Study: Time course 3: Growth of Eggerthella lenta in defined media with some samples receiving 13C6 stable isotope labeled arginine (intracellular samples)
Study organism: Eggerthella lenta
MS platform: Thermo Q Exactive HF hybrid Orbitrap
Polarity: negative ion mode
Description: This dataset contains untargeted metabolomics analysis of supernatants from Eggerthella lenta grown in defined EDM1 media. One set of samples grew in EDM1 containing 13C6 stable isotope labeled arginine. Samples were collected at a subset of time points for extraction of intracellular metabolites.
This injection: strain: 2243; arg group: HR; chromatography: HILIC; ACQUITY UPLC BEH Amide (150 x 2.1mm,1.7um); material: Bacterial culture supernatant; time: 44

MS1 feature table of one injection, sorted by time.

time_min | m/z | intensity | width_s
8.17 | 231.8631 | 3.5e4 | 4
8.17 | 407.0227 | 2.1e4 | 7
8.19 | 89.0245 | 2.0e5 | 12
8.19 | 147.0300 | 9.1e4 | 5
8.19 | 118.9269 | 7.7e4 | 38
8.19 | 149.0455 | 4.4e4 | 5
8.19 | 322.0134 | 4.1e4 | 11
8.19 | 431.0614 | 3.8e4 | 4
8.19 | 156.9836 | 3.3e4 | 5
8.19 | 180.0893 | 3.0e4 | 5
8.19 | 148.0334 | 2.8e4 | 5
8.19 | 371.0921 | 2.4e4 | 4
8.19 | 412.0883 | 2.1e4 | 3
8.19 | 192.8905 | 2.1e4 | 8
8.19 | 215.9814 | 1.7e4 | 6
8.19 | 422.0123 | 1.7e4 | 5
8.19 | 198.0773 | 1.7e4 | 7
8.20 | 173.9864 | 2.0e5 | 5
8.20 | 409.0795 | 2.0e5 | 3
8.20 | 130.0510 | 1.7e5 | 9
8.20 | 102.0197 | 1.7e5 | 45
8.20 | 240.0210 | 1.6e5 | 3
8.20 | 378.0377 | 1.3e5 | 3
8.20 | 68.9958 | 1.2e5 | 16
8.20 | 181.0927 | 9.9e4 | 6
8.20 | 405.0219 | 9.2e4 | 7
8.20 | 157.9313 | 8.6e4 | 7
8.20 | 327.0058 | 7.4e4 | 6
8.20 | 291.0300 | 7.2e4 | 5
8.20 | 142.9440 | 7.0e4 | 6
8.20 | 249.9424 | 5.9e4 | 6
8.20 | 291.9365 | 5.8e4 | 3
8.20 | 178.1101 | 5.5e4 | 3
8.20 | 390.8709 | 5.4e4 | 7
8.20 | 106.0227 | 5.3e4 | 4
8.20 | 100.9530 | 4.9e4 | 6
8.20 | 332.0324 | 4.2e4 | 3
8.20 | 326.9669 | 4.1e4 | 7
8.20 | 137.0835 | 3.9e4 | 3
8.20 | 156.9761 | 3.7e4 | 3
8.20 | 272.9950 | 3.6e4 | 4
8.20 | 359.0166 | 3.5e4 | 5
8.20 | 115.0401 | 3.2e4 | 13
8.20 | 285.9377 | 3.1e4 | 4
8.20 | 305.9976 | 3.0e4 | 7
8.20 | 212.9737 | 2.9e4 | 3
8.20 | 188.8879 | 2.9e4 | 7
8.20 | 335.0393 | 2.9e4 | 5
8.20 | 137.0358 | 2.9e4 | 8
8.20 | 293.9385 | 2.6e4 | 4
8.20 | 256.0862 | 2.4e4 | 5
8.20 | 84.9388 | 2.2e4 | 6
8.20 | 196.0286 | 2.2e4 | 3
8.20 | 64.7453 | 2.1e4 | 4
8.20 | 271.0163 | 1.7e4 | 7
8.20 | 189.8891 | 1.7e4 | 9
8.20 | 222.0446 | 1.6e4 | 5
8.20 | 113.9414 | 1.6e4 | 7
8.20 | 98.9545 | 1.6e4 | 9
8.20 | 212.1330 | 1.5e4 | 18
8.21 | 188.9417 | 2.0e5 | 7
8.21 | 327.0790 | 1.8e5 | 5
8.21 | 72.0092 | 1.7e5 | 3
8.21 | 304.9847 | 1.7e5 | 4
8.21 | 254.0260 | 1.5e5 | 7
8.21 | 111.0201 | 1.5e5 | 33
8.21 | 186.9340 | 1.4e5 | 7
8.21 | 176.0097 | 1.3e5 | 7
8.21 | 114.9341 | 1.3e5 | 40
8.21 | 119.0479 | 1.2e5 | 4
8.21 | 257.9691 | 9.3e4 | 8
8.21 | 203.9368 | 9.3e4 | 5
8.21 | 256.9849 | 8.0e4 | 4
8.21 | 238.0101 | 8.0e4 | 7
8.21 | 275.0656 | 6.7e4 | 5
8.21 | 395.0664 | 6.7e4 | 6
8.21 | 262.9736 | 6.4e4 | 7
8.21 | 325.9977 | 6.4e4 | 4
8.21 | 148.0438 | 6.0e4 | 42
8.21 | 121.0295 | 5.3e4 | 40
8.21 | 478.0747 | 5.2e4 | 4
8.21 | 100.9151 | 4.8e4 | 13
8.21 | 143.9521 | 4.6e4 | 6
8.21 | 362.8759 | 4.5e4 | 5
8.21 | 216.0281 | 4.3e4 | 5
8.21 | 178.0178 | 4.3e4 | 3
8.21 | 304.0530 | 4.1e4 | 3
8.21 | 288.9368 | 3.8e4 | 4
8.21 | 202.0126 | 3.6e4 | 6
8.21 | 288.0256 | 3.6e4 | 4
8.21 | 341.0301 | 3.6e4 | 4
8.21 | 198.9793 | 3.4e4 | 6
8.21 | 293.1764 | 3.4e4 | 5
8.21 | 329.0034 | 3.1e4 | 7
8.21 | 480.0757 | 3.0e4 | 4
8.21 | 292.0167 | 2.9e4 | 5
8.21 | 144.0457 | 2.8e4 | 39
8.21 | 327.9950 | 2.7e4 | 4
8.21 | 165.0194 | 2.6e4 | 5
8.21 | 243.9973 | 2.5e4 | 5
